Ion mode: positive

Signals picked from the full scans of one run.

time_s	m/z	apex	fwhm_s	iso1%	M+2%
157	452.730	3.6e3	3	52	-
157	782.401	3.2e3	2	114	-
157	671.205	3.0e3	3	-	-
157	745.415	6.1e3	2	40	-
157	373.214	3.2e3	2	-	-
158	392.186	4.8e3	2	33	-
158	290.198	4.4e3	2	-	-
158	129.979	3.0e3	11	-	-
158	574.492	3.3e3	2	-	-
158	520.506	3.0e3	2	-	-
158	520.708	2.6e3	2	-	-
158	574.695	2.3e3	3	-	-
158	177.138	3.6e3	5	-	-
158	456.845	3.1e3	2	-	-
158	456.647	2.8e3	2	-	-
158	570.805	2.4e3	2	-	-
159	733.843	6.3e3	2	29	-
159	502.214	3.4e3	2	69	-
159	790.242	3.3e3	2	75	-
159	285.203	3.0e3	2	-	-
159	677.640	2.8e3	2	-	-
159	677.353	2.7e3	2	-	-
159	457.046	2.7e3	2	-	-
159	790.076	2.5e3	2	101	-
159	752.819	2.4e3	2	66	-
159	246.170	7.5e3	2	-	-
159	677.495	2.8e3	3	-	-
159	592.813	2.4e3	2	42	-
159	154.002	2.4e3	4	-	-
160	371.225	9.4e3	2	-	-
160	239.966	1.0e4	6	-	-
160	594.106	7.4e3	3	-	-
160	594.309	4.9e3	3	-	-
160	362.242	2.9e3	2	-	-
160	495.257	2.9e3	2	-	-
160	409.181	2.4e3	2	-	-
160	593.907	8.9e3	2	-	-
160	593.707	5.6e3	3	-	-
160	742.128	3.7e3	2	47	-
160	282.903	3.6e3	11	-	-
160	599.388	3.6e3	3	-	-
160	495.093	2.9e3	2	59	-
160	195.961	2.5e3	52	-	-
160	741.882	2.5e3	2	108	-
161	667.092	4.2e3	3	42	-
161	666.843	3.1e3	2	89	-
161	706.227	2.6e3	3	-	-
161	699.352	7.4e3	2	-	-
161	699.609	5.1e3	3	-	-
161	377.146	4.4e3	3	-	-
161	387.156	4.4e3	2	-	-
161	336.191	3.9e3	2	28	-
161	215.125	1.6e4	4	-	-
161	272.186	1.5e4	2	-	-
161	605.309	3.3e3	2	68	-
161	627.292	2.9e3	3	74	-
162	617.361	1.5e4	2	28	-
162	147.091	1.3e4	4	-	-
162	450.501	4.5e3	3	-	-
162	450.248	4.1e3	3	59	-
162	328.160	3.9e3	2	34	-
162	543.615	3.5e3	2	91	-
162	792.982	4.6e3	3	-	-
162	830.002	3.6e3	3	-	-
162	904.620	3.1e3	2	30	-
162	787.370	1.1e4	2	13	12
162	830.395	1.0e4	3	-	-
162	766.963	8.9e3	2	-	-
162	830.597	8.2e3	3	-	-
162	793.182	8.0e3	2	17	-
162	830.196	7.2e3	3	30	-
162	793.581	6.7e3	3	-	-
162	787.118	6.6e3	2	134	-
162	958.449	6.0e3	3	-	-
162	830.795	5.6e3	3	-	-
162	787.871	5.2e3	2	-	-
162	967.435	4.7e3	3	-	-
162	991.226	4.7e3	3	83	-
162	630.097	4.2e3	2	-	-
162	330.205	4.2e3	3	-	-
162	774.148	4.0e3	2	-	-
162	904.824	3.8e3	3	-	-
162	830.999	3.7e3	3	-	-
162	957.448	3.5e3	3	-	-
162	763.563	3.5e3	3	-	-
162	905.019	3.4e3	3	-	-
162	629.897	3.3e3	2	-	-
162	630.498	3.1e3	2	-	-
162	873.426	3.0e3	2	-	-
162	688.338	2.9e3	3	-	-
162	796.853	2.9e3	2	63	-
162	783.623	2.9e3	2	-	-
162	954.455	2.9e3	3	-	-
162	797.105	2.7e3	2	-	-
162	905.222	2.7e3	3	-	-
162	963.192	2.7e3	2	103	-
162	990.971	2.6e3	2	184	-
162	837.986	2.4e3	3	-	-
162	967.932	2.3e3	2	46	-
163	947.960	1.9e4	2	-	-
163	766.561	1.7e4	2	8	-
163	766.359	1.5e4	2	17	-
163	766.762	1.3e4	3	-	-
163	957.949	1.3e4	2	13	-
163	793.380	1.0e4	3	-	-
163	957.696	9.4e3	3	105	-
163	766.161	6.2e3	2	77	-
163	953.953	5.0e3	2	-	-
163	793.782	4.4e3	3	-	-
163	953.705	4.1e3	3	113	-
163	638.970	4.0e3	2	-	-
163	763.367	3.8e3	3	-	-
163	630.302	3.8e3	3	-	-
163	967.185	3.5e3	2	99	-
163	915.447	3.4e3	2	60	-
163	963.442	3.3e3	2	-	-
163	774.351	3.2e3	3	-	-
163	638.803	3.2e3	2	80	-
163	763.166	3.1e3	2	-	-
163	873.180	2.8e3	2	-	-
163	506.624	2.7e3	3	83	-
163	990.980	2.7e3	3	179	-
163	915.198	2.6e3	2	103	-
163	774.548	2.6e3	2	-	-
163	763.767	2.6e3	3	-	-
163	873.669	2.5e3	3	-	-
163	755.567	3.3e3	3	-	-
163	793.984	2.7e3	3	-	-
163	755.368	4.1e3	3	-	-
163	789.781	3.6e3	3	-	-
163	789.981	2.7e3	3	-	-
163	755.769	2.5e3	3	-	-
164	749.372	9.1e3	2	47	-
164	749.122	5.5e3	2	135	-
164	474.233	2.3e3	2	74	-
164	998.824	2.3e3	2	90	-
164	271.913	3.4e3	2	-	-
164	491.933	3.3e3	2	69	-
165	245.917	2.3e3	4	-	-
165	478.489	1.1e4	2	29	-
165	478.237	1.1e4	2	64	-
165	239.969	9.5e3	4	-	-
165	637.312	5.7e3	2	103	-
165	400.584	3.5e3	2	53	-
165	415.253	5.8e3	2	23	-
165	431.228	2.9e3	2	-	-
165	453.206	2.3e3	2	-	-
166	538.782	1.0e4	2	34	-
166	431.026	3.2e3	2	-	-
166	717.704	2.4e3	2	118	-
166	300.199	1.3e4	3	40	-
166	538.528	7.3e3	3	94	-
166	263.138	3.1e3	2	-	-
166	343.129	1.9e4	2	14	6
166	360.236	4.7e3	2	18	-
167	248.223	1.9e4	2	-	-
167	257.979	9.3e3	7	-	-
167	154.004	2.7e3	114	-	-
167	245.914	2.5e3	12	-	-
167	271.913	3.3e3	2	-	-
168	441.787	6.2e3	2	46	-
168	882.569	3.1e3	2	-	-
168	241.995	2.6e3	7	-	-
168	583.380	2.4e3	2	72	-
168	552.236	5.3e3	2	32	-
168	555.362	4.1e3	2	-	-
168	446.238	2.5e3	2	-	-
169	443.270	2.4e3	2	74	-
169	236.992	2.7e3	2	-	-
170	481.261	1.5e4	2	20	-
170	459.277	3.4e3	2	27	-
171	165.046	4.1e3	119	-	-
172	433.940	3.3e3	3	58	-
172	847.899	3.0e3	2	80	-
172	434.192	2.7e3	3	-	-
172	236.999	2.7e3	3	-	-
172	594.613	4.9e3	2	88	-
172	578.253	3.7e3	2	75	-
173	469.748	3.5e3	3	-	-
173	393.201	2.8e3	2	-	-
173	469.497	2.7e3	3	69	-
173	335.318	2.4e3	3	-	-
173	118.122	7.7e3	74	-	-
173	416.228	3.1e3	4	-	-
173	516.309	2.5e3	2	-	-
173	230.889	2.5e3	66	-	-
173	261.038	4.3e3	3	-	-
173	274.968	3.4e3	3	-	-
175	525.288	1.1e4	2	22	-
175	126.989	4.0e3	96	-	-
175	249.918	2.3e3	13	-	-
176	394.856	2.8e3	5	43	-
176	572.812	5.0e3	2	56	-
176	271.920	3.2e3	6	-	-
176	394.861	2.8e3	2	42	-
176	631.375	4.0e3	2	34	-
176	282.907	3.9e3	3	-	-
178	147.035	2.4e3	25	-	-
179	239.969	9.8e3	3	-	-
179	569.312	8.2e3	2	24	-
179	239.966	1.1e4	28	-	-
179	257.975	9.1e3	8	-	-
179	276.126	5.8e3	2	-	-
179	612.332	4.0e3	1	-	-
179	459.478	3.7e3	2	-	-
179	271.164	2.3e3	2	-	-
180	459.483	3.6e3	3	-	-
180	129.979	3.3e3	72	-	-
180	459.229	3.3e3	3	71	-
180	218.974	2.5e3	2	-	-
180	183.185	6.1e3	2	-	-
181	316.054	1.6e4	1	-	-
181	88.953	1.6e4	2	-	-
181	318.878	1.0e4	1	-	-
181	280.099	6.5e3	2	-	-
181	100.112	4.6e3	1	-	-
181	216.950	3.4e3	250	-	-
181	257.979	9.1e3	7	-	-
181	282.903	4.0e3	5	-	-
181	271.916	3.0e3	11	-	-
182	260.185	3.6e3	2	-	-
182	241.995	2.6e3	6	-	-
182	608.385	1.7e4	2	23	6
182	783.849	8.3e3	2	94	-
182	613.340	6.1e3	2	26	-
182	652.026	3.8e3	3	95	-
182	535.555	3.6e3	3	77	-
183	168.023	2.7e3	68	-	-
183	646.844	2.9e3	2	77	-
184	270.208	2.4e3	3	-	-
184	689.312	5.3e3	2	-	-
184	689.109	5.1e3	3	-	-
185	515.419	1.5e4	2	29	-
185	861.384	4.5e3	3	23	-
185	689.511	4.2e3	3	-	-
185	861.133	4.1e3	2	88	-
185	89.507	2.3e3	94	-	-
185	652.412	1.4e4	2	26	-
185	556.988	7.4e3	3	89	-
185	657.365	5.5e3	2	-	-
185	653.408	3.8e3	3	-	-
185	274.968	3.4e3	2	-	-
185	218.974	2.8e3	7	-	-
186	232.927	9.7e3	262	-	-
186	326.067	3.0e3	2	-	-
186	843.122	2.9e3	2	84	-
186	257.975	8.3e3	7	-	-
186	675.102	5.9e3	2	-	-
186	843.628	5.4e3	2	21	-
186	674.902	5.2e3	2	-	-
186	843.374	4.9e3	2	88	-
186	675.304	4.7e3	3	-	-
186	698.110	4.6e3	2	-	-
186	698.306	3.8e3	2	-	-
186	872.377	3.7e3	2	60	-
186	697.906	3.7e3	2	27	-
186	675.503	3.4e3	2	-	-
186	872.129	3.3e3	2	96	-
186	674.701	2.6e3	3	68	-
186	698.511	2.4e3	3	-	-
186	697.707	2.4e3	3	-	-
187	539.296	2.5e3	2	79	-
187	726.339	8.5e3	2	77	-
187	497.213	3.2e3	2	67	-
187	241.995	2.6e3	3	-	-
188	470.759	5.6e3	2	54	-
188	655.885	2.4e3	2	80	-
188	701.392	3.4e3	2	-	-
189	273.166	2.0e4	3	13	-
189	696.436	9.5e3	2	27	-
189	752.635	3.6e3	2	48	-
189	236.073	2.5e3	19	-	-
189	241.999	2.4e3	3	-	-
189	752.891	3.3e3	2	53	-
189	229.142	1.2e4	3	13	-
189	713.423	2.9e3	2	-	-
190	217.107	6.9e3	3	-	-
190	173.079	3.4e3	3	-	-
190	245.914	2.6e3	4	-	-
190	301.069	2.4e3	4	-	-
190	260.185	3.0e3	2	-	-
190	358.713	7.6e3	2	37	-
190	377.685	2.9e3	2	-	-
190	716.419	2.8e3	3	-	-
190	168.023	2.5e3	47	-	-
191	274.965	3.5e3	9	-	-
191	740.462	6.6e3	2	36	-
191	863.609	3.1e3	2	-	-
191	863.408	2.6e3	3	-	-
191	745.414	2.5e3	2	-	-
191	495.683	2.4e3	2	63	-
191	863.810	2.3e3	2	-	-
192	218.974	2.7e3	9	-	-
192	837.798	3.8e3	3	-	-
192	838.198	3.6e3	2	-	-
192	837.996	4.0e3	2	-	-
192	271.913	3.0e3	3	-	-
192	145.001	2.6e3	8	-	-
192	838.395	2.3e3	2	-	-
193	271.117	7.6e3	3	-	-
193	188.068	4.9e3	3	-	-
193	247.109	2.7e3	1	-	-
193	219.899	2.5e3	4	-	-
194	784.488	5.1e3	2	43	-
194	318.225	2.7e3	2	-	-
194	401.262	2.3e3	2	48	-
195	176.554	3.2e3	47	-	-
195	645.343	3.4e3	2	89	-
196	645.591	3.9e3	2	-	-
196	232.169	3.1e3	2	-	-
196	236.999	3.3e3	113	-	-
196	259.203	1.3e4	2	14	-
196	423.275	2.9e3	2	58	-
196	622.346	2.7e3	2	-	-
196	184.002	1.1e4	118	-	-
196	272.936	9.4e3	3	-	-
196	203.063	8.9e3	4	-	-
196	828.514	3.3e3	2	42	-
197	256.954	3.3e3	97	-	-
197	245.914	2.5e3	4	-	-
197	553.780	4.3e3	3	34	-
197	553.530	3.8e3	3	94	-
198	272.933	1.0e4	62	-	-
198	256.168	3.8e3	2	-	-
198	759.423	3.4e3	2	-	-
198	299.111	1.6e4	2	13	-
198	736.447	1.1e4	2	30	-
198	758.427	8.4e3	3	34	-
198	315.077	3.8e3	2	-	-
198	271.913	2.7e3	2	-	-
199	445.287	4.0e3	2	40	-
199	872.542	2.4e3	2	-	-
199	239.966	1.1e4	3	-	-
199	167.549	3.4e3	113	-	-
199	285.131	2.0e4	2	11	-
199	369.145	3.8e3	2	-	-
199	732.585	3.4e3	2	61	-
199	732.838	3.2e3	2	49	-
199	976.110	3.1e3	2	131	-
199	271.920	2.8e3	4	-	-
200	869.814	6.4e3	2	-	-
200	247.086	5.7e3	3	-	-
200	725.014	5.3e3	2	-	-
200	870.013	5.0e3	3	-	-
200	725.351	3.3e3	2	-	-
200	939.519	2.5e3	4	67	-
200	939.848	9.1e3	4	-	-
200	869.611	4.1e3	2	37	-
200	724.845	3.8e3	2	127	-
200	906.101	3.7e3	3	-	-
200	769.700	3.6e3	3	-	-
200	870.216	3.5e3	2	-	-
200	996.409	3.4e3	3	-	-
200	767.087	2.5e3	2	-	-
200	846.069	1.7e4	4	-	-
200	769.428	1.6e4	4	-	-
200	705.474	1.0e4	4	-	-
200	846.268	9.3e3	3	-	-
200	939.734	7.1e3	5	116	-
200	940.183	6.8e3	6	-	-
200	830.677	6.8e3	5	-	-
200	830.509	6.7e3	3	-	-
200	712.078	6.5e3	2	-	-
200	939.625	5.0e3	3	180	-
200	849.862	2.8e3	3	-	-
200	772.783	2.4e3	3	-	-
200	612.311	2.3e3	1	-	-
201	846.464	4.0e3	3	-	-
201	282.907	3.9e3	5	-	-
201	664.743	3.6e3	4	-	-
201	705.638	3.4e3	3	-	-
201	772.604	2.4e3	3	-	-
201	651.134	9.0e3	2	-	-
201	858.608	6.8e3	2	-	-
201	858.409	6.7e3	2	-	-
201	715.511	6.5e3	2	-	-
201	715.344	6.1e3	2	92	-
201	858.207	5.5e3	2	-	-
201	858.810	4.7e3	2	-	-
201	467.302	4.1e3	2	44	-
201	996.608	3.1e3	3	-	-
201	858.010	2.8e3	2	-	-
201	715.169	2.6e3	2	-	-
201	846.571	2.4e3	4	-	-
201	592.369	7.9e3	2	28	-
201	715.847	3.7e3	2	-	-
201	849.760	2.6e3	3	-	-
201	574.358	2.6e3	3	-	-
201	240.150	1.7e4	3	-	-
201	772.441	7.3e3	2	32	-
201	833.398	3.8e3	2	-	-
201	840.592	2.9e3	2	-	-
201	859.007	2.6e3	2	-	-
201	203.033	2.4e3	4	-	-
202	832.799	1.1e4	2	-	-
202	832.598	8.9e3	3	26	-
202	832.999	8.7e3	2	17	-
202	694.169	7.7e3	2	-	-
202	693.998	6.5e3	2	93	-
202	833.199	5.8e3	3	-	-
